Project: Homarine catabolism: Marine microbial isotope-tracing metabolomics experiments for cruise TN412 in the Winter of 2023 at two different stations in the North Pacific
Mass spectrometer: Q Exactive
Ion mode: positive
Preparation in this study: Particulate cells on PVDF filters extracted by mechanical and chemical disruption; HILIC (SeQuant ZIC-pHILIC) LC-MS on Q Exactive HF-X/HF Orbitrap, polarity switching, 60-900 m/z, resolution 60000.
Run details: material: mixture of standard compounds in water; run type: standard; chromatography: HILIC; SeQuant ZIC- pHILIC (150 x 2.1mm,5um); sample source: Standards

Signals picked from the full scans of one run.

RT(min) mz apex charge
8.24 297.049 3.8e4 -
8.24 103.059 3.8e4 -
8.26 278.045 8.2e4 -
8.27 217.986 1.7e5 -
8.27 88.113 7.0e4 -
8.29 319.071 6.5e4 -
8.29 277.011 5.5e4 -
8.29 418.139 5.1e4 -
8.29 97.040 3.5e4 -
8.30 284.197 5.4e4 -
8.30 126.092 3.9e4 -
8.32 137.082 3.5e5 -
8.32 151.098 2.8e5 -
8.32 136.087 2.7e5 -
8.32 123.067 2.5e5 -
8.32 102.067 2.4e5 -
8.32 179.093 2.2e5 -
8.32 126.066 2.1e5 -
8.32 114.067 2.0e5 -
8.32 149.082 1.9e5 -
8.32 143.082 1.9e5 -
8.32 152.082 1.6e5 -
8.32 117.066 1.5e5 -
8.32 138.066 1.5e5 -
8.32 163.098 1.4e5 -
8.32 128.082 1.2e5 -
8.32 206.103 1.2e5 -
8.32 166.098 1.2e5 -
8.32 165.114 1.1e5 -
8.32 108.056 1.1e5 -
8.32 232.155 1.0e5 -
8.32 109.076 9.8e4 -
8.32 100.051 9.0e4 -
8.32 115.087 8.2e4 -
8.32 148.087 8.1e4 -
8.32 173.082 8.0e4 -
8.32 135.067 6.0e4 -
8.32 171.077 5.9e4 -
8.32 144.077 5.6e4 -
8.32 236.114 5.4e4 -
8.32 215.103 4.1e4 -
8.32 127.051 3.6e4 -
8.32 228.123 3.4e4 -
8.32 107.071 3.1e4 -
8.33 85.077 3.6e5 -
8.33 186.061 1.1e5 -
8.33 152.047 4.5e4 -
8.33 341.066 4.5e4 -
8.35 234.185 4.8e4 -
8.35 143.002 4.2e4 -
8.35 315.301 3.6e4 -
8.35 273.148 3.3e4 -
8.36 87.045 1.9e5 -
8.36 184.028 8.1e4 -
8.36 231.072 7.6e4 -
8.36 223.097 3.6e4 -
8.38 372.152 2.6e5 1
8.38 249.057 5.4e4 -
8.38 208.043 4.4e4 -
8.38 225.055 3.7e4 -
8.39 138.043 2.8e5 -
8.39 110.035 1.3e5 -
8.39 313.090 9.4e4 -
8.39 119.036 9.2e4 -
8.39 211.075 7.1e4 -
8.39 537.169 6.6e4 -
8.41 559.151 3.3e5 1
8.41 314.146 2.1e5 -
8.41 502.158 1.1e5 1
8.41 445.166 3.1e4 -
8.42 327.141 1.5e5 -
8.42 373.111 6.2e4 -
8.42 342.178 4.5e4 -
8.42 230.248 4.0e4 -
8.42 329.280 3.7e4 -
8.44 332.097 1.8e5 -
8.44 330.141 9.9e4 -
8.44 309.138 5.4e4 -
8.44 111.040 4.9e4 -
8.44 270.085 4.7e4 -
8.44 313.052 4.6e4 -
8.45 159.028 6.3e4 -
8.45 226.180 4.5e4 -
8.45 228.232 3.9e4 -
8.45 206.027 3.2e4 -
8.47 70.066 8.1e4 -
8.47 291.107 5.3e4 -
8.48 308.134 2.6e5 -
8.48 60.045 8.6e4 -
8.48 336.166 6.5e4 -
8.48 257.267 4.1e4 -
8.48 77.039 3.9e4 -
8.48 215.088 3.9e4 -
8.48 96.045 3.2e4 -
8.50 274.274 4.4e4 -
8.50 241.004 3.9e4 -
8.50 111.805 3.6e4 -
8.50 219.048 3.6e4 -
8.50 172.097 3.4e4 -
8.51 137.082 2.9e5 -
8.51 102.067 2.7e5 -
8.51 123.067 2.2e5 -
8.51 114.067 2.0e5 -
8.51 126.067 1.8e5 -
8.51 89.072 1.5e5 -
8.51 117.066 1.3e5 -
8.51 108.056 1.2e5 -
8.51 166.098 1.2e5 -
8.51 100.051 1.1e5 -
8.51 206.103 8.2e4 -
8.51 176.093 6.8e4 -
8.51 168.044 3.1e4 -
8.51 110.061 3.0e4 -
8.51 139.123 3.0e4 -
8.56 141.001 2.4e5 -
8.56 109.102 3.6e4 -
8.56 343.296 3.5e4 -
8.56 282.031 3.3e4 -
8.59 339.265 3.1e4 -
8.60 109.076 3.6e5 -
8.60 176.093 3.3e5 -
8.60 232.120 3.2e5 -
8.60 207.124 3.1e5 -
8.60 195.088 2.7e5 -
8.60 129.066 2.7e5 -
8.60 144.077 2.6e5 -
8.60 144.102 2.6e5 -
8.60 195.124 2.4e5 -
8.60 103.087 2.1e5 -
8.60 81.045 2.1e5 -
8.60 173.082 2.0e5 -
8.60 128.954 1.9e5 -
8.60 99.092 1.8e5 -
8.60 94.066 1.7e5 -
8.60 96.056 1.7e5 -
8.60 71.061 1.5e5 -
8.60 87.056 1.5e5 -
8.60 111.067 1.5e5 -
8.60 135.067 1.5e5 -
8.60 151.062 1.5e5 -
8.60 60.045 1.4e5 -
8.60 198.124 1.2e5 -
8.60 130.061 1.0e5 -
8.60 186.124 9.6e4 -
8.60 72.045 9.6e4 -
8.60 88.051 9.5e4 -
8.60 244.119 9.5e4 -
8.60 125.108 9.5e4 -
8.60 69.046 9.0e4 -
8.60 166.072 9.0e4 -
8.60 270.147 8.8e4 -
8.60 279.158 8.4e4 -
8.60 116.071 7.1e4 -
8.60 217.108 7.0e4 -
8.60 117.103 5.5e4 -
8.60 91.051 5.5e4 -
8.60 60.057 5.4e4 -
8.62 91.042 4.1e4 -
8.62 141.114 3.2e4 -
8.64 324.077 7.6e4 -
8.64 313.144 4.7e4 -
8.64 192.024 3.3e4 -
8.65 269.035 9.9e4 -
8.65 196.097 9.5e4 -
8.65 165.071 6.0e4 -
8.65 297.049 3.5e4 -
8.67 284.295 7.6e4 -
8.67 94.547 6.3e4 -
8.67 277.088 3.9e4 -
8.67 329.280 3.4e4 -
8.67 199.181 3.1e4 -
8.67 226.180 3.1e4 -
8.68 106.050 2.0e5 -
8.68 338.056 3.3e4 -
8.70 336.326 5.0e4 -
8.70 190.083 4.0e4 -
8.70 185.077 3.3e4 -
8.71 88.040 3.8e4 -
8.73 232.004 3.0e4 -
8.74 182.093 3.5e5 -
8.74 154.098 3.5e5 -
8.74 113.071 3.4e5 -
8.74 126.066 3.4e5 -
8.74 114.067 3.2e5 -
8.74 152.082 2.9e5 -
8.74 99.067 2.8e5 -
8.74 167.093 2.7e5 -
8.74 164.093 2.6e5 -
8.74 165.077 2.6e5 -
8.74 155.093 2.6e5 -
8.74 166.098 2.4e5 -
8.74 220.119 2.4e5 -
8.74 181.108 2.3e5 -
8.74 108.056 2.3e5 -
8.74 138.066 2.2e5 -
8.74 117.066 2.1e5 -
8.74 143.082 2.1e5 -
8.74 176.093 2.1e5 -
8.74 164.082 1.9e5 -
8.74 178.109 1.9e5 -
8.74 165.114 1.8e5 -
8.74 128.082 1.8e5 -
8.74 191.093 1.8e5 -
8.74 188.093 1.7e5 -
8.74 148.087 1.7e5 -
8.74 145.097 1.6e5 -
8.74 205.109 1.5e5 -
8.74 116.082 1.4e5 -
8.74 127.087 1.4e5 -
8.74 139.087 1.4e5 -
8.74 100.051 1.4e5 -
8.74 153.077 1.3e5 -
8.74 233.114 1.3e5 -
8.74 173.082 1.3e5 -
8.74 89.072 1.3e5 -
8.74 115.087 1.3e5 -
8.74 184.108 1.3e5 -
8.74 142.061 1.1e5 -
8.74 87.092 1.1e5 -
8.74 168.077 1.0e5 -
8.74 215.103 8.6e4 -
8.74 182.104 8.5e4 -
8.74 180.113 6.5e4 -
8.74 124.004 4.9e4 -
8.74 150.078 4.6e4 -
8.74 245.150 4.0e4 -
8.74 85.052 3.6e4 -
8.74 248.170 3.3e4 -
8.76 234.097 3.1e5 1
8.77 163.098 3.6e5 -
8.77 175.098 3.4e5 -
8.77 218.139 2.6e5 -
8.77 109.076 2.2e5 -
8.77 206.104 2.1e5 -
8.77 232.120 2.0e5 -
8.77 150.103 1.9e5 -
8.77 111.092 1.9e5 -
8.77 134.071 1.9e5 -
8.77 121.076 1.8e5 -
8.77 137.071 1.5e5 -
8.77 135.067 1.4e5 -
8.77 236.114 1.3e5 -
8.77 177.114 1.2e5 -
8.77 107.061 1.1e5 -
8.77 151.062 1.1e5 -
8.77 96.056 9.7e4 -
8.77 120.056 9.3e4 -
8.77 228.124 6.8e4 -
8.77 105.045 5.8e4 -
8.77 141.102 3.7e4 -
8.79 226.108 3.8e4 -
8.81 61.040 3.6e5 -
8.81 199.042 4.2e4 -
8.82 140.107 3.6e4 -
8.82 97.089 3.2e4 -
8.84 312.041 1.5e5 -
8.84 163.076 3.0e4 -
8.88 156.077 3.4e5 -
8.88 138.066 3.4e5 -
8.88 128.082 3.3e5 -
8.88 116.082 3.3e5 -
8.88 218.139 3.2e5 -
8.88 108.056 3.2e5 -
8.88 111.056 3.1e5 -
8.88 111.092 2.9e5 -
8.88 89.072 2.9e5 -
8.88 165.114 2.8e5 -
8.88 157.097 2.6e5 -
8.88 100.051 2.6e5 -
8.88 206.104 2.5e5 -
8.88 100.040 2.4e5 -
8.88 134.071 2.3e5 -
8.88 139.098 2.3e5 -
8.88 109.076 2.3e5 -
8.88 176.093 2.2e5 -
8.88 127.087 2.1e5 -
8.88 148.087 2.1e5 -
8.88 138.103 2.0e5 -
8.88 153.077 1.9e5 -
8.88 195.088 1.9e5 -
8.88 129.066 1.7e5 -
8.88 121.076 1.7e5 -
8.88 159.077 1.5e5 -
8.88 195.124 1.4e5 -
8.88 135.067 1.3e5 -
8.88 236.114 1.3e5 -
8.88 96.056 1.2e5 -
8.88 144.077 1.2e5 -
8.88 233.114 1.2e5 -
8.88 144.102 1.2e5 -
8.88 99.092 1.0e5 -
8.88 114.055 9.9e4 -
8.88 139.062 9.8e4 -
8.88 72.045 6.9e4 -
8.88 60.058 4.0e4 -
8.90 219.990 3.6e4 -
8.92 199.170 4.3e4 -
8.92 73.533 3.6e4 -
8.92 333.082 3.3e4 -
8.92 392.288 3.2e4 -
8.93 198.185 4.6e4 -
8.95 399.109 7.3e4 -
8.95 102.022 4.7e4 -
8.95 244.935 3.0e4 -
8.96 84.064 6.3e4 -
8.96 323.217 3.6e4 -
8.98 179.997 4.0e4 -
8.98 180.045 3.8e4 -
8.98 112.175 3.2e4 -
8.99 457.115 8.3e4 -
8.99 225.021 6.8e4 -
8.99 185.077 4.8e4 -
8.99 294.952 4.4e4 -
8.99 257.267 3.2e4 -
9.01 105.068 2.0e5 -
9.01 116.002 3.6e4 -
9.02 141.000 2.5e5 -
9.02 136.087 1.8e5 -
9.02 101.026 5.2e4 -
9.02 177.055 4.6e4 -
9.04 412.104 1.1e5 -
9.04 237.987 8.0e4 -
9.04 216.096 6.0e4 -
9.04 121.958 5.7e4 -
9.06 136.022 9.8e4 -
9.06 313.000 7.3e4 -
9.06 158.154 5.2e4 -
9.07 309.041 2.6e5 -
9.07 274.057 9.1e4 -
9.07 102.034 8.9e4 -
9.10 100.040 2.6e5 -
9.10 222.098 2.6e5 -
9.10 103.087 2.3e5 -
9.10 180.077 2.2e5 -
9.10 87.056 2.0e5 -
9.10 120.973 1.2e5 -
9.10 60.065 1.1e5 -
9.10 94.066 1.1e5 -
9.10 186.944 1.0e5 -
9.12 61.011 1.1e5 -
9.13 139.477 1.1e5 -
9.13 62.019 8.8e4 -
9.13 103.022 8.3e4 -
9.13 239.021 7.2e4 -
9.13 220.133 6.7e4 -
9.15 179.085 2.7e5 -
9.15 106.009 8.4e4 -
9.15 77.043 7.8e4 -
9.16 124.031 1.7e5 -
9.16 138.625 9.7e4 -
9.16 227.160 9.3e4 -
9.16 128.107 8.9e4 -
9.18 141.000 2.3e5 -
9.19 280.099 6.2e4 -
9.19 77.039 4.5e4 -
9.21 222.109 1.8e5 -
9.21 159.572 1.2e5 -
9.21 221.075 7.1e4 -
9.22 100.076 1.9e5 -
9.22 94.546 1.2e5 -
9.22 241.155 1.1e5 -
9.24 149.100 3.4e5 -
9.24 368.067 2.0e5 -
9.25 74.024 1.1e5 -
9.25 160.624 1.0e5 -
9.25 211.093 6.4e4 -
9.27 136.087 3.2e5 -
9.27 149.082 3.0e5 -
9.27 126.066 3.0e5 -
9.27 204.123 2.9e5 -
9.27 138.066 1.9e5 -
9.27 85.077 1.9e5 -
9.27 166.098 1.7e5 -
9.27 152.082 1.5e5 -
9.27 113.060 1.3e5 -
9.27 165.114 1.3e5 -
9.27 111.092 1.3e5 -
9.27 236.114 1.3e5 -
9.27 270.148 7.1e4 -
9.27 235.081 6.1e4 -
9.29 250.051 1.1e5 -
9.29 96.081 7.4e4 -
9.29 160.204 7.2e4 -
9.29 398.078 5.0e4 -
9.30 292.139 8.0e4 -
9.30 112.076 7.7e4 -
9.30 93.041 7.5e4 -
9.30 313.143 5.0e4 -
9.32 438.121 1.6e5 -
9.32 131.083 1.3e5 -
9.32 425.125 1.1e5 -
9.32 95.050 9.7e4 -
9.32 233.075 8.5e4 -
9.32 102.034 7.6e4 -
9.33 341.174 1.9e5 -
9.33 234.109 1.8e5 -
9.33 178.123 6.0e4 -
9.33 156.138 6.0e4 -
9.33 483.130 5.0e4 -
9.33 291.066 4.2e4 -
